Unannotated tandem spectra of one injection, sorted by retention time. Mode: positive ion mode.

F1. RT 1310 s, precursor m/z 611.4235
strong (>30%): 611.4216
weak (<5%): 80.9488 90.9814 111.0772 124.0494 142.9365 156.9546 174.1603 176.1445 184.9850 213.1180 214.9949 216.9193 226.9490 237.1829 270.9393 271.9129 272.2383 336.9272 355.0711 441.2959 445.2816 464.8718 492.5474 497.3202 538.5276 558.7383 572.3220 595.3558 598.9746 609.5187 609.5369 609.6099

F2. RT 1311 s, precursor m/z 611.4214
strong (>30%): 611.4232
weak (<5%): 59.0485 67.0140 80.9476 81.0363 119.0836 129.9871 139.0748 155.0819 173.1535 174.1228 194.1146 226.9490 238.9598 252.9751 253.0632 254.1838 257.9697 270.9790 271.1817 345.3278 386.9487 405.2610 503.3152 506.4733 543.4558 564.3821 609.6071

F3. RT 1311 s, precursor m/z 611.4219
strong (>30%): 611.4236
medium (5-30%): 135.0009
weak (<5%): 57.0687 84.0796 141.0875 144.0815 155.0700 164.9233 173.1514 184.9905 190.0646 199.1323 205.0824 214.1608 226.9558 250.9065 266.1641 270.9756 280.1316 282.9069 313.0420 328.0804 354.3407 360.2025 371.2415 446.2738 562.3666 564.3904 570.4946 577.3184 604.6635

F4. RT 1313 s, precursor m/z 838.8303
strong (>30%): 90.9763 158.9649 226.9509 362.9258
medium (5-30%): 85.9983 156.9536 162.9422 227.9529 242.9052 242.9423 267.9811 275.1654 292.9291 294.9380 363.9265 430.9146 496.9057 498.8983 793.4420 836.5279 837.0538
weak (<5%): 91.0729 129.9584 165.1118 219.0964 224.9482 246.9419 266.8732 269.1030 294.9261 416.8158 497.9005 530.8674 703.8648 704.0815 836.7227

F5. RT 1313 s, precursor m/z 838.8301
strong (>30%): 90.9763 226.9526
medium (5-30%): 156.9543 158.9640 292.9310 294.9400 362.9263 430.9157 496.8950
weak (<5%): 55.0544 80.9478 88.9786 91.9813 99.0783 140.9604 172.9246 226.8658 258.1009 295.1108 337.1722 344.7944 351.1787 360.9190 363.9336 428.9488 439.2893 494.8843 511.4904 531.9651 564.8746 637.9899 675.3633 753.6094 790.5185 808.0291 837.0903

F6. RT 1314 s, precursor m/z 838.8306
strong (>30%): 90.9764 226.9530
medium (5-30%): 91.9802 95.0853 156.9552 158.9648 224.9407 292.9341 294.9370 360.9166 362.9265 430.9136 496.8943
weak (<5%): 101.0713 134.0202 148.9335 157.9555 162.0530 162.9440 194.1168 201.9665 255.9308 270.9757 338.1074 345.2395 363.2621 365.2655 366.8699 383.1595 402.3180 432.9014 432.9536 512.8812 606.4227 632.8632 775.7619

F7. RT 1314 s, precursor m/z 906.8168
strong (>30%): 90.9769 156.9540 226.9513
medium (5-30%): 59.0306 91.9799 101.0737 135.0023 158.9646 164.9830 166.0858 170.9689 176.0612 198.1287 214.1604 218.9161 224.9429 228.9524 261.1067 265.1053 292.9364 294.9256 360.9179 361.9184 362.9269 368.9683 383.1683 428.8972 430.9108 431.1872 498.9015 499.9029
weak (<5%): 164.9190 186.9406 254.0738 364.0683 626.8369

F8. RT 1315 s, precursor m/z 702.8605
strong (>30%): 90.9766 226.9518
medium (5-30%): 156.9556 158.9649 224.9429 227.9529 362.9262
weak (<5%): 47.0302 91.9798 101.0737 144.9273 145.9341 156.9863 159.9712 190.1186 236.8947 239.9664 251.1641 267.2036 280.2059 281.0521 292.9278 295.9484 298.0273 301.1746 303.0814 342.1927 384.3605 384.9622 492.4504 496.8892 515.3530 582.9125 641.9315 670.4368 700.6852

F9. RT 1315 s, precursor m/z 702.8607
strong (>30%): 90.9764 226.9516
medium (5-30%): 156.9536 158.9660 224.9432 227.9542
weak (<5%): 59.0605 89.0589 95.0321 106.9513 112.0758 142.9376 158.0956 160.9462 164.9206 170.9669 184.9826 213.0107 216.9237 227.0011 228.9592 292.9103 292.9305 307.1825 329.1797 355.0639 359.0296 362.9283 371.2295 375.2137 426.8991 430.9170 432.8830 637.3884 671.6262 700.5511

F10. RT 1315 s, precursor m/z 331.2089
strong (>30%): 331.2093
medium (5-30%): 97.0651 118.9967 128.9532 158.0956 159.1080 189.0700 194.1145 210.1313 219.9632 246.0913 287.1524 291.1099 299.1604 300.1643 301.1690 313.1407
weak (<5%): 315.1886

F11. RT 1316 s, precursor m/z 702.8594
strong (>30%): 90.9767 226.9514
medium (5-30%): 156.9534 158.9636 292.9287 362.9233
weak (<5%): 45.0319 46.0359 89.0588 91.9789 96.9237 101.0715 133.0175 133.0845 180.8912 185.1165 224.9395 227.9552 232.9038 284.8970 294.9261 294.9388 296.8657 298.2496 304.1801 311.2615 360.9187 363.9366 394.2607 418.3397 546.4882 565.8122 670.9523 685.6440 700.6686 700.6993

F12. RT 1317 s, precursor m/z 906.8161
strong (>30%): 90.9760 226.9518
medium (5-30%): 156.9543 158.9510 158.9622 162.0491 165.9835 174.9632 184.8884 216.9236 224.9415 230.9278 292.9300 294.9372 296.9029 306.9626 318.9558 362.9269 370.8635 428.9062 430.9136 431.9173 469.2713 496.8997 626.5204
weak (<5%): 98.9163 218.9244 227.9542 244.8934 304.9395 311.0089 314.8959 372.2160 429.9159 716.9061 789.4539

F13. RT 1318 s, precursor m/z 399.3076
strong (>30%): 399.3074
medium (5-30%): 69.0449 81.0183 90.9782 94.0276 108.0412 129.9908 150.0896 166.1145 199.1336 208.1105 208.1443 235.2053 252.1767 262.0763
weak (<5%): 126.9803 184.1140 227.1833 286.1370 340.1914

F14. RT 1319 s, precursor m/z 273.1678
strong (>30%): 273.1667
medium (5-30%): 97.0655 147.0063 172.1119 222.1128 243.1028

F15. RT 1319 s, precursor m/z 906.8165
strong (>30%): 90.9765 158.9654 226.9502 362.9258
medium (5-30%): 82.9441 105.0625 156.9528 157.9580 177.0502 184.9863 226.9933 229.0070 238.9649 289.2091 292.9332 294.9407 323.1119 402.2239 428.8979 430.9170 431.9180 496.8929 498.9014 515.8204 523.0015 570.8312
weak (<5%): 118.0668 129.9876 218.9178 220.0644 227.9510 334.8536 335.8619 360.9135 592.4061 772.6495

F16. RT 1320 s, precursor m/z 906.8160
strong (>30%): 90.9764 156.9545 158.9649 226.9509 362.9286 430.9155
medium (5-30%): 92.9803 119.0716 144.0795 150.9579 163.0320 177.0501 179.0011 194.1174 210.9163 213.0110 224.9400 227.9565 292.9289 294.9375 298.8775 306.8721 360.9130 370.2357 385.2331 422.8781 431.9166 432.9176 496.8925 498.9052 564.8747 566.8831 609.8741 632.8586 634.8805 768.5472

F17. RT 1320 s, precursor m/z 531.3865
strong (>30%): 531.3873
medium (5-30%): 90.9773 135.0039 173.1229 189.1466 191.0314 198.1290 204.0878 226.9529 289.1798 292.9336 320.2369 493.7714 529.4534
weak (<5%): 156.9567 214.1633 218.0771 222.1268 257.9306 264.1764 292.1969 302.9076 317.2115 319.0162 327.2261 361.8348 391.3171 472.2742 476.2798 513.3759 529.4249

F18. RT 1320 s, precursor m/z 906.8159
strong (>30%): 90.9764 156.9556 226.9527
medium (5-30%): 57.0680 95.0854 158.9481 158.9646 162.0131 174.9404 199.0969 216.9211 224.9428 232.8966 242.9229 283.1464 292.9279 293.9297 294.9399 298.0257 360.9172 362.9270 426.9001 430.9135 431.9200 432.8887 496.8896 498.9026 634.8724 769.8318 904.1386
weak (<5%): 193.1054 197.9243 227.9542 295.1620 315.1468 409.1051

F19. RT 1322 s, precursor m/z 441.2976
strong (>30%): 441.2962
medium (5-30%): 59.0580 67.0530 70.0634 90.9778 101.0724 115.0569 122.0313 158.9641 179.1038 190.0661 216.0982 222.1269 237.1559 256.1230 273.1292 300.2675 315.1580 316.1571 362.0460 373.2423 415.2464

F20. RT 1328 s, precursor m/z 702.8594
strong (>30%): 90.9767 226.9520
medium (5-30%): 156.9543 158.9499 158.9644 224.9426 292.9292 294.9360 362.9265
weak (<5%): 45.0335 73.0469 91.9812 159.0036 159.1042 168.9924 184.9891 212.1404 227.9556 279.0572 295.9432 336.2683 352.8966 353.2230 360.9200 363.1778 363.9305 365.0135 368.0653 384.9189 399.1656 428.8832 430.9151 571.8829 615.4646 633.4541 643.5079

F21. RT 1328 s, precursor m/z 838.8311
strong (>30%): 90.9771 226.9519
medium (5-30%): 80.9476 101.0752 156.1388 156.9532 158.9619 292.9314 294.9243 360.9155 362.9261 363.9255 428.9018 430.9128
weak (<5%): 96.9251 142.9383 164.9352 174.9366 178.9154 184.8869 216.9234 227.0363 227.9550 232.0915 242.9246 246.8935 265.9653 293.9299 297.9122 303.1520 363.9408 421.1709 432.3501 498.9098 502.8352 836.7908

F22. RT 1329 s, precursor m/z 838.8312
strong (>30%): 90.9778 226.9510 362.9279
medium (5-30%): 91.9799 142.9354 156.9559 158.9626 174.1282 224.9412 292.9281 294.9400 360.9171 428.9050 430.9149 498.8959
weak (<5%): 101.0711 120.9859 135.0025 184.8888 189.1017 213.0067 227.9576 233.0466 261.1690 357.2164 373.1031 407.2471 410.8275 496.8979 496.9563 615.1616 635.2905 715.7570 768.8366 781.5306 836.7955

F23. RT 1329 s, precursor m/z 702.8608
strong (>30%): 90.9765 226.9520
medium (5-30%): 156.9554 158.9649 224.9431 227.9529 292.9283 362.9295
weak (<5%): 59.0594 62.9802 89.0604 91.9793 129.0665 177.1109 184.1117 186.1243 187.1371 193.0818 223.9061 227.0473 228.9547 245.1870 294.9367 311.0116 328.2048 336.9448 359.1539 363.9325 428.9025 448.4012 472.2742 506.4904 531.3325 630.6137 663.5479 700.6756

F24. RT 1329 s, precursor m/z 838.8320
strong (>30%): 90.9769 226.9516 362.9256
medium (5-30%): 101.0720 156.9559 158.9639 224.9405 244.9225 292.9295 294.9401 428.9064 430.9148 431.9245 496.8889 498.9012 634.8651
weak (<5%): 80.9465 91.9812 149.0215 159.9714 175.9552 176.0629 176.7938 204.0854 216.9218 330.1639 363.2377 363.9327 370.1578 376.1969 377.1762 499.8996 500.9055 507.4112 566.8965 599.3355

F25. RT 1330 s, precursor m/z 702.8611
strong (>30%): 90.9770 226.9520
medium (5-30%): 156.9535 158.9643 224.9431 292.9298 700.6669
weak (<5%): 80.9475 89.0588 109.1041 148.0702 148.1108 174.1284 177.1134 184.9226 189.1013 200.1524 227.9582 228.9599 242.9206 246.9353 250.9681 282.2209 294.9392 297.0014 320.9690 362.9227 430.9162 443.3134 460.3893 496.3878 498.9043 525.3457 634.4255 656.8301 700.8084

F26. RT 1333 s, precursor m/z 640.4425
strong (>30%): 640.4431
weak (<5%): 59.0521 90.9769 96.9267 115.0835 130.0638 172.9308 174.1288 175.0356 190.0680 193.1050 221.1220 226.9509 232.8969 232.9818 234.9001 242.9301 292.9365 298.9249 299.0122 301.2160 301.8980 330.3166 434.9554 441.2962 457.3645 532.2248 550.4551 567.8123 638.5802 638.6465

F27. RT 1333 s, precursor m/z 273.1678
strong (>30%): 273.1678
medium (5-30%): 90.9800 99.0437 135.0019 175.0627

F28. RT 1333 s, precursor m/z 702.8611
strong (>30%): 90.9767 226.9516
medium (5-30%): 156.9542 158.9644 224.9445 292.9283 294.9403 362.9244
weak (<5%): 89.0587 101.0738 135.1059 174.9969 198.1291 200.1354 216.9195 227.2009 227.9556 228.1774 228.9613 254.1888 266.9270 268.2092 293.9460 294.9219 324.2698 366.3110 372.9580 430.9069 433.0550 482.4605 558.5051 562.2957 562.5295 602.5118 618.5865 636.3892

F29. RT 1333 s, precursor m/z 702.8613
strong (>30%): 90.9765 226.9517
medium (5-30%): 156.9554 158.9659 292.9276 362.9244
weak (<5%): 57.0678 73.0445 78.9749 82.9441 87.0451 88.9787 91.9797 101.0710 130.9895 158.9814 174.1250 185.1184 200.1059 224.9420 227.9534 232.0891 234.1268 235.1326 252.9141 294.9395 294.9767 302.1878 352.1935 418.3467 428.8996 430.9229 452.4204 501.2454 700.6008 700.6788

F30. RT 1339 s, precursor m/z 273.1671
strong (>30%): 273.1680
medium (5-30%): 80.9504 93.0573 96.0797 184.8839

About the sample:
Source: Pseudomonas aeruginosa
Instrument: timsTOF Pro
Study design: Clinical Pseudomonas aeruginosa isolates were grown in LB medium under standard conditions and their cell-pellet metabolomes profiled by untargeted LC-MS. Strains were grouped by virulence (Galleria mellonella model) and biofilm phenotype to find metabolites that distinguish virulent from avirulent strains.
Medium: LB medium
Method: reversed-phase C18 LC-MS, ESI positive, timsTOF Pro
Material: bacterial cell pellet
Extract: methanol
Time: grown to OD600 about 2
Strain: isolate F1959
Data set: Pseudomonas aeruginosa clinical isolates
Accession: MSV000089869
